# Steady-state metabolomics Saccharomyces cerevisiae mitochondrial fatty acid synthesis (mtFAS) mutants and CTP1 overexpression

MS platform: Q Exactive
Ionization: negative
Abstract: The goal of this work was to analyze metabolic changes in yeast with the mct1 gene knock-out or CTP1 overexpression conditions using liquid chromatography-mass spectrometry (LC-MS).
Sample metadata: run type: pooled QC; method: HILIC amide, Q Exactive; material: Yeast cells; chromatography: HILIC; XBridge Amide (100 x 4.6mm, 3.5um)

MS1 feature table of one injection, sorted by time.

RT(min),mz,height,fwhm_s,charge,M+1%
1.71,226.073,4.1e6,3,-,-
1.71,229.084,4.0e6,6,-,-
1.71,278.116,3.1e6,1,-,-
1.71,279.111,2.6e6,3,-,-
1.71,203.058,2.3e6,7,-,-
1.72,156.057,1.4e7,1,-,-
1.72,237.089,1.2e7,2,1,16
1.72,173.047,1.2e7,2,-,-
1.72,169.052,1.2e7,1,-,-
1.72,107.025,1.1e7,2,-,-
1.72,147.031,1.0e7,1,-,-
1.72,211.074,9.7e6,1,-,-
1.72,120.021,8.8e6,1,-,-
1.72,104.026,6.0e6,1,-,-
1.72,228.089,6.0e6,2,-,-
1.72,110.036,5.3e6,6,-,-
1.72,195.068,5.2e6,2,-,-
1.72,130.046,4.9e6,1,-,-
1.72,134.060,4.9e6,2,-,-
1.72,132.021,4.7e6,1,-,-
1.72,208.063,4.4e6,1,-,-
1.72,212.058,4.3e6,1,-,-
1.72,197.058,3.9e6,1,-,-
1.72,102.010,3.6e6,1,-,-
1.72,154.041,3.1e6,1,-,-
1.72,160.071,2.8e6,7,-,-
1.72,162.031,2.7e6,7,-,-
1.72,91.034,2.6e6,7,-,-
1.72,173.066,2.6e6,1,-,-
1.72,103.031,2.5e6,1,-,-
1.72,199.082,2.4e6,2,-,-
1.72,187.082,2.4e6,2,-,-
1.72,262.084,2.3e6,6,-,-
1.72,133.016,2.1e6,3,-,-
1.72,133.057,2.1e6,1,-,-
1.72,103.018,2.1e6,1,-,-
1.72,97.005,2.0e6,1,-,-
1.73,915.600,5.6e6,1,1,73
1.73,432.143,4.0e6,4,-,-
1.73,697.319,3.8e6,5,-,-
1.73,671.268,3.5e6,4,-,-
1.73,679.320,3.2e6,4,1,50
1.73,84.951,1.2e7,3,-,-
1.73,136.892,7.0e6,2,-,-
1.73,697.291,5.1e6,4,-,-
1.73,199.007,3.9e6,3,-,-
1.73,124.992,2.9e6,3,-,-
1.73,135.971,2.1e6,2,-,-
1.73,268.095,2.5e6,1,-,-
1.74,681.296,7.4e6,2,1,48
1.74,473.282,3.8e6,3,1,35
1.75,447.134,6.3e6,2,1,22
1.75,656.425,5.6e6,3,-,-
1.76,184.063,1.3e7,3,1,13
1.76,158.047,1.0e7,2,-,-
1.76,82.041,7.2e6,2,-,-
1.76,82.030,6.3e6,2,-,-
1.76,249.089,3.6e6,3,-,-
1.76,102.010,3.4e6,2,-,-
1.76,198.042,2.8e6,2,-,-
1.76,154.041,2.7e6,2,-,-
1.76,140.026,2.5e6,3,-,-
1.76,196.063,1.3e7,1,-,-
1.76,169.052,1.1e7,2,-,-
1.76,120.021,1.0e7,1,-,-
1.76,147.031,1.0e7,2,-,-
1.76,143.036,9.9e6,2,-,-
1.76,182.047,9.7e6,1,-,-
1.76,211.074,9.0e6,3,-,-
1.76,159.031,8.7e6,1,-,-
1.76,170.047,8.7e6,1,-,-
1.76,223.074,7.2e6,3,-,-
1.76,117.021,7.1e6,1,-,-
1.76,141.021,7.0e6,1,-,-
1.76,108.021,6.4e6,2,-,-
1.76,104.026,5.1e6,2,-,-
1.76,181.052,4.8e6,3,-,-
1.76,195.068,4.7e6,3,-,-
1.76,160.063,4.6e6,3,-,-
1.76,144.021,4.3e6,1,-,-
1.76,132.021,4.3e6,2,-,-
1.76,144.044,4.3e6,2,-,-
1.76,238.085,4.1e6,3,-,-
1.76,146.047,4.1e6,1,-,-
1.76,99.020,3.9e6,2,-,-
1.76,222.078,3.8e6,3,-,-
1.76,208.063,3.4e6,3,-,-
1.76,197.058,3.4e6,2,-,-
1.76,124.015,3.4e6,1,-,-
1.76,186.042,3.3e6,2,-,-
1.76,174.042,3.2e6,2,-,-
1.76,171.031,3.0e6,2,-,-
1.76,167.036,2.9e6,2,-,-
1.76,133.016,2.6e6,2,-,-
1.76,129.034,2.5e6,6,-,-
1.76,168.032,2.4e6,3,-,-
1.76,114.010,2.4e6,3,-,-
1.76,103.018,2.3e6,1,-,-
1.76,77.014,2.3e6,2,-,-
1.76,279.111,2.2e6,2,-,-
1.76,221.058,2.1e6,2,-,-
1.76,183.031,2.1e6,2,-,-
1.77,655.422,1.4e7,2,-,-
1.78,447.134,7.4e6,1,-,-
1.78,165.041,3.1e6,6,-,-
1.78,291.196,2.2e6,4,-,-
1.79,82.041,8.6e6,2,-,-
1.80,108.057,8.0e6,1,-,-
1.80,188.094,6.8e6,3,-,-
1.80,162.079,6.5e6,3,-,-
1.80,81.046,5.4e6,4,-,-
1.80,135.068,5.4e6,3,-,-
1.80,305.127,3.1e6,3,-,-
1.80,176.094,2.9e6,3,-,-
1.80,241.121,2.8e6,2,-,-
1.80,242.105,2.8e6,3,-,-
1.80,262.084,2.7e6,4,-,-
1.80,218.105,2.5e6,7,-,-
1.80,254.116,2.4e6,3,-,-
1.80,202.110,2.3e6,1,-,-
1.80,417.322,6.1e6,1,-,-
1.80,433.155,5.2e6,7,-,-
1.80,373.045,4.9e6,1,1,25
1.80,279.233,4.5e6,1,-,-
1.80,313.217,4.5e6,1,1,28
1.80,91.022,4.4e6,2,-,-
1.80,277.144,3.7e6,3,1,19
1.80,233.155,3.0e6,3,-,-
1.80,221.155,2.6e6,1,-,-
1.80,297.047,2.3e6,4,-,-
1.80,313.078,2.1e6,2,-,-
1.82,89.015,1.2e7,3,-,-
1.82,143.037,7.9e6,3,-,-
1.82,120.021,7.3e6,3,-,-
1.82,117.021,5.2e6,3,-,-
1.82,106.045,4.7e6,4,-,-
1.82,104.026,3.7e6,3,-,-
1.82,144.044,3.2e6,2,-,-
1.82,135.031,3.1e6,3,-,-
1.82,185.071,2.3e6,2,-,-
1.82,248.080,2.5e6,4,-,-
1.83,134.895,1.4e7,2,-,-
1.83,222.078,3.8e6,3,-,-
1.83,267.100,2.8e6,2,-,-
1.83,215.069,2.0e6,3,-,-
1.83,237.089,1.2e7,3,1,12
1.83,155.037,1.1e7,2,1,9
1.83,210.079,1.1e7,3,-,-
1.83,184.063,1.1e7,3,-,-
1.83,183.068,1.1e7,3,-,-
1.83,252.100,1.0e7,3,-,-
1.83,211.074,1.0e7,3,1,10
1.83,196.063,9.9e6,3,1,14
1.83,169.052,9.7e6,3,-,-
1.83,182.047,8.5e6,2,-,-
1.83,158.047,7.7e6,3,-,-
1.83,142.041,7.7e6,3,-,-
1.83,223.074,7.4e6,2,-,-
1.83,214.073,7.1e6,3,-,-
1.83,147.031,6.7e6,3,-,-
1.83,170.047,6.6e6,2,-,-
1.83,159.031,6.5e6,2,-,-
1.83,188.058,6.0e6,3,-,-
1.83,187.074,5.8e6,3,-,-
1.83,264.100,5.0e6,3,-,-
1.83,158.036,4.9e6,3,-,-
1.83,141.021,4.8e6,2,-,-
1.83,200.058,4.7e6,3,-,-
1.83,238.085,4.7e6,2,-,-
1.83,201.089,4.5e6,3,-,-
1.83,181.052,4.3e6,3,-,-
1.83,160.063,4.2e6,3,-,-
1.83,199.063,4.2e6,3,-,-
1.83,226.073,4.1e6,2,-,-
1.83,249.089,4.0e6,3,-,-
1.83,197.058,3.9e6,2,-,-
1.83,185.047,3.9e6,3,-,-
1.83,212.058,3.9e6,3,-,-
1.83,195.068,3.9e6,3,-,-
1.83,229.084,3.6e6,3,-,-
1.83,146.047,3.6e6,3,-,-
1.83,250.085,3.4e6,3,-,-
1.83,208.063,3.4e6,2,-,-
1.83,146.056,3.4e6,2,-,-
1.83,276.100,3.2e6,2,-,-
1.83,291.111,3.1e6,2,-,-
1.83,235.074,3.0e6,2,-,-
1.83,133.060,3.0e6,3,-,-
1.83,279.111,2.8e6,3,-,-
1.83,227.069,2.6e6,3,-,-
1.83,236.094,2.6e6,3,-,-
1.83,305.127,2.5e6,3,-,-
1.83,176.058,2.3e6,3,-,-
1.83,174.042,2.3e6,3,-,-
1.83,293.127,2.3e6,2,-,-
1.83,303.111,2.1e6,2,-,-
1.83,189.042,2.1e6,3,-,-
1.83,280.095,2.0e6,4,-,-
1.83,236.069,2.0e6,7,-,-
1.83,290.116,2.0e6,3,-,-
1.84,82.041,7.9e6,3,-,-
1.84,82.030,5.6e6,3,-,-
1.84,108.057,5.3e6,4,-,-
1.84,267.196,2.9e6,2,-,-
1.85,389.291,6.1e6,3,1,26
1.85,417.322,6.1e6,3,1,33
1.85,285.207,3.1e6,3,-,-
1.85,224.028,3.0e6,3,-,-
1.85,283.191,2.3e6,2,-,-
1.85,461.186,2.3e6,5,-,-
1.85,299.026,2.3e6,5,-,-
1.85,239.060,8.8e6,3,-,-
1.85,211.134,2.6e6,5,-,-
1.85,225.025,2.2e6,2,-,-
1.87,669.437,1.3e7,4,1,48
1.87,351.185,1.1e7,3,1,19
1.87,311.102,8.0e6,4,1,16
1.87,133.066,2.8e6,4,-,-
1.87,241.217,2.7e6,4,-,-
1.87,263.165,2.6e6,3,-,-
1.87,513.122,5.2e6,2,1,36
1.87,82.041,4.1e6,2,-,-
1.87,693.104,3.7e6,2,-,-
1.87,421.272,3.5e6,2,-,-
1.87,613.338,2.6e6,2,-,-
1.87,452.174,2.0e6,3,-,-
1.88,326.147,2.3e6,3,-,-
1.89,84.951,1.3e7,3,-,-
1.89,134.895,1.3e7,1,-,-
1.89,194.906,4.8e6,1,-,-
1.89,136.892,4.4e6,1,-,-
1.89,159.082,3.4e6,3,-,-
1.89,199.007,2.1e6,3,-,-
1.89,117.929,2.1e6,4,-,-
1.89,271.228,6.3e6,3,1,20
1.89,225.186,4.9e6,3,1,18
1.89,279.124,4.7e6,5,-,-
1.89,431.301,3.6e6,3,-,-
1.89,641.406,2.8e6,2,1,43
1.89,472.197,2.4e6,5,-,-
1.89,165.056,2.4e6,6,-,-
1.89,249.150,2.2e6,3,-,-
1.89,488.193,1.9e6,2,-,-
1.90,429.191,1.0e7,6,-,-
1.90,445.186,4.4e6,3,-,-
1.90,446.192,4.3e6,3,1,29
1.90,477.181,2.5e6,2,1,28
1.90,505.208,2.1e6,2,-,-
1.90,82.041,4.7e6,2,-,-
1.91,335.152,8.9e6,3,2,35
1.93,90.010,1.4e7,2,-,-
1.93,92.026,1.1e7,2,-,-
1.93,107.025,8.3e6,2,-,-
1.93,150.067,7.0e6,1,-,-
1.93,147.031,5.2e6,2,-,-
1.93,108.021,3.7e6,2,-,-
1.93,117.021,3.5e6,2,-,-
1.93,170.047,3.5e6,3,-,-
1.93,121.028,2.5e6,1,-,-
1.93,141.021,2.5e6,2,-,-
1.93,132.021,2.4e6,2,-,-
1.93,102.010,1.9e6,1,-,-
1.93,146.036,1.1e7,2,-,-
1.93,82.041,5.2e6,2,-,-
1.93,131.041,3.0e6,2,-,-
1.93,97.005,2.2e6,2,-,-
1.94,549.075,4.4e6,1,-,-
1.94,448.174,2.4e6,2,-,-
1.94,430.194,2.2e6,2,-,-
1.95,421.155,8.8e6,2,1,20
1.95,431.184,8.3e6,3,1,19
1.95,149.061,8.0e6,8,-,-
1.95,295.228,2.9e6,5,-,-
1.95,385.178,1.1e7,3,1,19
1.95,236.105,9.6e6,3,1,14
1.95,355.168,7.3e6,3,1,26
1.95,243.196,6.4e6,3,1,14
1.95,221.155,5.1e6,3,1,17
1.95,158.061,3.2e6,3,-,-
1.95,433.317,3.0e6,4,-,-
1.95,326.093,2.2e6,5,-,-
1.96,165.041,3.4e6,3,-,-
1.96,210.079,9.3e6,1,-,-
1.96,237.089,9.3e6,1,-,-
1.96,252.100,7.4e6,1,-,-
1.96,182.047,6.4e6,1,-,-
1.96,136.892,5.8e6,1,-,-
1.96,110.976,4.5e6,1,-,-
1.96,264.100,4.0e6,1,-,-
1.96,251.105,3.6e6,1,-,-
1.96,238.085,3.4e6,1,-,-
1.96,135.971,3.2e6,1,-,-
1.96,278.116,3.2e6,1,-,-
1.96,279.111,2.7e6,1,-,-
1.96,110.958,2.6e6,1,-,-
1.96,250.085,2.4e6,1,-,-
1.96,291.111,2.4e6,1,-,-
1.96,253.084,2.3e6,1,-,-
1.96,305.127,2.3e6,1,-,-
1.96,239.069,2.2e6,1,-,-
1.96,234.001,2.1e6,2,-,-
1.96,263.105,2.0e6,2,-,-
1.96,209.058,2.0e6,1,-,-
1.96,226.085,1.9e6,5,-,-
1.96,268.095,1.9e6,1,-,-
1.98,282.104,1.1e7,3,1,23
1.98,395.244,9.2e6,3,-,-
1.98,491.359,2.5e6,4,1,38
1.98,144.046,1.2e7,3,-,-
1.98,489.213,2.7e6,8,-,-
1.98,238.085,3.3e6,4,-,-
1.99,403.189,1.1e7,3,1,18
1.99,252.100,7.2e6,4,-,-
1.99,108.057,5.9e6,4,-,-
1.99,162.079,4.2e6,4,-,-
1.99,251.105,3.6e6,4,-,-
1.99,229.084,3.1e6,4,-,-
1.99,191.094,2.7e6,4,-,-
1.99,176.094,2.3e6,3,-,-
1.99,214.110,2.1e6,4,-,-
1.99,215.165,2.9e6,2,-,-
1.99,396.247,2.5e6,3,-,-
1.99,218.105,2.4e6,3,-,-
1.99,240.089,2.3e6,4,-,-
2.00,82.041,8.4e6,2,-,-
2.00,189.042,2.1e6,4,-,-
2.00,441.337,6.4e6,3,1,41
2.00,223.061,2.3e6,6,-,-
2.01,89.015,1.3e7,2,-,-
2.01,225.089,1.3e7,4,-,-
2.01,213.090,1.2e7,4,-,-
2.01,155.037,1.2e7,2,1,8
2.01,184.063,1.2e7,4,1,9
2.01,173.047,1.0e7,4,-,-
2.01,183.068,1.0e7,4,-,-
2.01,150.067,9.9e6,4,-,-
2.01,196.063,9.7e6,4,-,-
2.01,169.052,9.3e6,4,-,-
2.01,143.037,8.6e6,3,-,-
2.01,237.089,8.3e6,4,-,-
2.01,161.047,8.0e6,4,-,-
2.01,142.041,7.9e6,4,1,10
2.01,158.047,7.8e6,4,-,-
2.01,160.052,7.8e6,4,1,9
2.01,120.021,7.6e6,2,-,-
2.01,147.032,7.6e6,3,-,-
2.01,182.047,7.4e6,4,-,-
2.01,159.031,7.4e6,3,-,-
2.01,211.074,7.4e6,4,1,11
2.01,115.031,7.3e6,3,-,-
2.01,82.041,7.1e6,2,-,-
2.01,214.074,7.0e6,4,-,-
2.01,170.047,6.4e6,4,-,-
2.01,82.030,6.2e6,3,-,-
2.01,200.058,5.5e6,4,-,-
2.01,223.074,5.4e6,4,-,-
2.01,141.021,5.4e6,1,-,-
2.01,104.026,5.4e6,2,-,-
2.01,117.021,5.3e6,2,-,-
2.01,188.058,5.3e6,4,-,-
2.01,108.021,5.1e6,2,-,-
2.01,216.089,5.0e6,4,-,-
2.01,181.052,4.5e6,4,-,-
2.01,158.036,4.5e6,4,-,-
2.01,228.089,4.4e6,4,-,-
2.01,132.021,4.2e6,3,-,-
2.01,81.046,4.1e6,3,-,-
2.01,195.068,3.7e6,4,-,-
2.01,187.074,3.7e6,4,-,-
2.01,172.052,3.5e6,3,-,-
2.01,255.100,3.2e6,4,-,-
2.01,144.021,3.1e6,2,-,-
2.01,222.079,3.0e6,4,-,-
2.01,191.058,3.0e6,4,-,-
2.01,278.116,3.0e6,4,-,-
2.01,102.010,2.9e6,2,-,-
2.01,235.074,2.9e6,3,-,-
2.01,249.089,2.9e6,4,-,-
2.01,186.042,2.7e6,3,-,-
2.01,197.058,2.6e6,4,-,-
2.01,129.046,2.5e6,4,-,-
2.01,208.063,2.5e6,4,-,-
2.01,250.085,2.4e6,4,-,-
2.01,154.041,2.3e6,4,-,-
2.01,174.042,2.2e6,4,-,-
2.01,198.042,2.2e6,3,-,-
2.01,187.082,2.2e6,4,-,-
2.01,267.100,2.2e6,4,-,-
2.01,185.071,2.2e6,3,-,-
2.01,124.015,2.2e6,2,-,-
2.01,276.100,2.2e6,4,-,-
2.01,129.034,2.1e6,2,-,-
2.01,149.036,2.0e6,4,-,-
2.01,114.010,2.1e6,2,-,-
2.02,171.139,6.5e6,1,-,-
2.02,82.954,1.4e7,3,-,-
2.02,134.895,1.3e7,1,-,-
2.02,144.046,8.0e6,1,-,-
2.02,136.892,3.7e6,1,-,-
2.03,82.030,5.7e6,1,-,-
